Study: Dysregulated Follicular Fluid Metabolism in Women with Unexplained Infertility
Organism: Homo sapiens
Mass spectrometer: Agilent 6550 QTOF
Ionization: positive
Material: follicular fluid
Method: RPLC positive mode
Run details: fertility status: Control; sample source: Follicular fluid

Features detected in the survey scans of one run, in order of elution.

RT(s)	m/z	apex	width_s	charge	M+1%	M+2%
1152	112.9984	3.3e2	8	-	-	-
1154	195.0978	4.4e2	8	-	-	-
1154	426.6737	2.9e2	11	-	-	-
1156	146.0588	7.3e2	21	-	-	-
1156	154.0492	6.1e2	13	-	-	-
1156	223.0937	4.6e2	10	-	-	-
1156	252.9002	4.6e2	49	-	-	-
1156	145.1018	3.8e2	13	-	-	-
1156	223.1302	3.8e2	13	-	-	-
1156	129.0535	3.6e2	28	-	-	-
1156	142.0848	2.7e2	17	-	-	-
1157	137.0235	6.3e2	99	-	-	-
1157	150.0549	5.5e2	19	-	-	-
1157	202.0434	4.8e2	14	-	-	-
1157	231.0832	4.3e2	24	-	-	-
1157	129.9698	2.6e2	7	-	-	-
1158	238.0614	3.9e2	12	-	-	-
1158	124.0843	3.5e2	9	-	-	-
1159	165.0512	6.1e2	15	-	-	-
1159	151.0495	5.7e2	23	-	-	-
1159	258.9265	5.0e2	34	-	-	-
1159	101.0593	4.1e2	11	-	-	-
1159	265.0593	4.1e2	11	-	-	-
1159	192.0162	3.4e2	5	-	-	-
1160	922.0040	4.2e2	100	-	-	-
1160	317.2425	3.9e2	54	-	-	-
1160	274.9812	3.1e2	28	-	-	-
1160	167.0326	2.8e2	6	-	-	-
1160	147.1159	2.4e2	12	-	-	-
1161	108.0443	9.9e2	33	-	-	-
1161	136.9650	5.5e2	29	-	-	-
1161	240.0829	4.2e2	6	-	-	-
1161	164.0692	4.1e2	16	-	-	-
1161	191.1052	3.0e2	12	-	-	-
1162	208.9543	6.2e2	194	-	-	-
1162	155.0419	3.9e2	6	-	-	-
1162	189.0689	3.9e2	20	-	-	-
1162	176.1025	3.6e2	11	-	-	-
1162	232.0738	3.6e2	16	-	-	-
1162	345.1672	3.4e2	33	-	-	-
